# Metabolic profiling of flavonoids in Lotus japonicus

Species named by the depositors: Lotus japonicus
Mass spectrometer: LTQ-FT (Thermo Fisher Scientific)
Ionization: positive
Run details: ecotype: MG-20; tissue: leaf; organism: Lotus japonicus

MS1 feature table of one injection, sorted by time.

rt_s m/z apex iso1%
2668 374.892 1.7e4 -
2668 1126.646 1.5e4 -
2668 1128.393 1.1e4 68
2668 563.337 5.7e3 -
2668 380.042 4.1e3 -
2668 376.047 4.0e3 -
2672 1133.348 1.2e4 -
2672 673.175 7.9e3 -
2672 375.234 6.6e3 -
2672 367.238 6.0e3 80
2677 791.422 2.2e4 -
2677 631.283 2.0e4 -
2677 1115.529 2.0e4 50
2677 642.287 1.8e4 -
2677 203.094 7.2e3 -
2677 1123.782 6.7e3 -
2677 224.735 5.7e3 -
2681 577.211 2.3e4 -
2681 1247.572 2.2e4 -
2681 624.791 1.5e4 -
2681 630.784 1.4e4 -
2684 810.376 4.7e3 -
2687 281.173 6.7e3 -
2687 811.339 4.0e3 -
2687 559.856 3.8e3 -
2691 229.141 1.0e4 -
2691 811.396 1.0e4 -
2691 1125.609 7.3e3 -
2691 561.863 6.5e3 -
2691 551.846 5.3e3 -
2694 294.264 1.9e4 -
2694 272.191 1.4e4 -
2694 381.036 9.5e3 -
2694 280.924 8.5e3 -
2694 224.739 3.2e3 -
2698 1294.082 1.1e4 -
2698 1148.762 8.4e3 -
2698 1123.541 6.6e3 -
2698 1139.609 5.0e3 -
2698 367.565 4.5e3 -
2698 540.602 2.8e3 -
2702 1124.763 5.0e3 -
2706 405.459 1.8e4 -
2706 382.029 6.9e3 -
2706 271.184 3.3e3 -
2710 405.208 2.1e4 -
2710 224.186 9.5e3 -
2710 814.990 8.7e3 -
2710 1124.566 4.2e3 -
2710 1146.708 3.9e3 -
2713 294.264 1.8e4 -
2713 1123.542 5.4e3 -
2717 374.892 1.4e4 -
2717 1087.683 8.0e3 -
2717 250.209 7.8e3 -
2717 1123.450 4.5e3 -
2721 405.710 7.3e3 -
2721 810.877 4.3e3 -
2721 559.856 3.4e3 -
2725 1115.529 1.0e4 -
2725 405.463 8.4e3 -
2728 272.191 9.7e3 -
2736 957.507 1.9e4 39
2736 294.264 1.7e4 -
2736 818.414 1.4e4 -
2736 811.397 1.0e4 -
2736 375.231 7.5e3 -
2736 1123.571 4.7e3 -
2736 280.926 3.4e3 -
2740 1273.585 1.9e4 76
2740 1119.559 1.2e4 68
2740 1251.548 1.2e4 80
2740 625.802 9.0e3 -
2743 496.240 2.2e4 -
2743 501.194 1.6e4 -
2743 571.329 5.0e3 -
2743 1123.550 4.3e3 -
2747 367.570 5.3e3 -
2751 551.855 2.0e4 -
2751 374.900 1.5e4 -
2751 563.335 6.0e3 -
2751 613.824 5.2e3 -
2751 224.739 3.9e3 -
2754 647.272 2.3e4 -
2754 613.322 1.6e4 -
2754 272.191 1.2e4 -
2754 609.259 6.8e3 -
2754 224.735 5.6e3 -
2758 267.236 1.1e4 -
2758 224.186 9.5e3 -
2758 561.864 5.5e3 -
2762 1237.586 9.7e3 -
2766 1105.710 5.6e3 -
2770 294.264 1.8e4 -
2770 374.892 1.5e4 -
2770 818.915 1.3e4 -
2770 1123.782 8.6e3 -
2770 550.869 4.7e3 -
2773 271.185 2.0e4 -
2773 305.142 1.2e4 -
2773 270.141 5.4e3 -
2773 275.424 3.9e3 -
2777 570.828 1.7e4 -
2777 1124.744 9.5e3 -
2781 250.209 9.0e3 -
2781 1124.793 7.4e3 -
2781 203.095 7.1e3 -
2781 1137.692 4.8e3 -
2781 304.647 4.3e3 -
2781 1123.516 4.0e3 -
2785 375.235 6.6e3 -
2785 1123.798 5.4e3 -
2788 1233.171 1.6e4 -
2788 308.001 5.7e3 -
2792 272.191 1.5e4 -
2792 236.184 1.0e4 -
2792 811.897 5.8e3 -
2792 1104.659 2.9e3 -
2796 673.285 1.7e4 -
2796 1339.966 1.6e4 -
2796 224.186 1.0e4 -
2796 1233.771 9.9e3 -
2799 1284.429 1.9e4 -
2799 1119.685 1.3e4 -
2799 1119.560 8.3e3 -
2799 559.353 5.2e3 -
2799 810.376 3.4e3 124
2803 1401.194 2.1e4 -
2803 1400.881 2.0e4 -
2803 533.093 1.7e4 -
2803 1340.360 1.5e4 -
2803 816.986 8.2e3 -
2807 405.208 2.3e4 -
2807 562.836 1.8e4 -
2807 374.891 1.5e4 -
2807 207.159 9.0e3 -
2807 1103.211 5.2e3 -
2810 1185.626 2.1e4 -
2810 374.898 1.9e4 -
2810 1232.731 1.8e4 -
2810 1186.316 1.5e4 -
2810 1141.785 1.4e4 -
2810 1403.287 1.2e4 -
2810 552.355 1.1e4 -
2810 305.143 9.1e3 -
2810 224.735 6.4e3 -
2810 280.925 5.5e3 -
2810 559.855 5.2e3 -
2814 1286.170 1.6e4 -
2814 1128.394 1.5e4 -
2814 250.209 9.6e3 -
2818 1400.691 2.3e4 -
2818 1340.537 1.9e4 -
2818 1286.547 1.8e4 -
2818 550.842 1.7e4 -
2822 1233.727 2.2e4 -
2822 1186.393 1.3e4 -
2822 1234.048 1.2e4 -
2822 1123.538 1.1e4 -
2822 270.309 3.7e3 -
2825 1109.665 1.7e4 -
2825 563.345 8.7e3 -
2825 281.171 8.4e3 -
2825 229.141 8.0e3 -
2825 374.550 5.9e3 -
2829 1118.682 1.8e4 -
2829 1467.773 1.3e4 -
2829 1344.007 9.2e3 -
2829 563.104 8.2e3 -
2829 1101.755 8.2e3 -
2829 367.570 4.7e3 -
2833 1185.472 1.9e4 -
2833 1286.094 1.8e4 -
2833 1234.727 1.2e4 -
2833 203.093 5.1e3 -
2833 271.184 3.3e3 -
2836 1400.962 1.6e4 -
2836 1233.490 1.4e4 -
2836 844.359 1.4e4 -
2836 1233.372 1.4e4 -
2836 541.282 1.1e4 -
2836 1470.295 9.2e3 -
2836 551.344 7.5e3 76
2836 1125.612 7.0e3 -
2840 642.240 2.0e4 -
2840 1185.548 1.8e4 -
2840 1342.270 1.8e4 -
2840 1400.739 1.1e4 -
2844 559.370 6.0e3 -
2847 533.093 1.8e4 -
2847 771.402 1.5e4 -
2847 1185.432 1.4e4 -
2847 1401.329 1.2e4 -
2851 982.506 2.0e4 -
2851 367.230 7.4e3 -
2851 1123.517 3.9e3 -
2855 1284.133 2.2e4 -
2855 1141.859 1.9e4 -
2855 1186.279 1.6e4 -
2859 1286.341 2.2e4 -
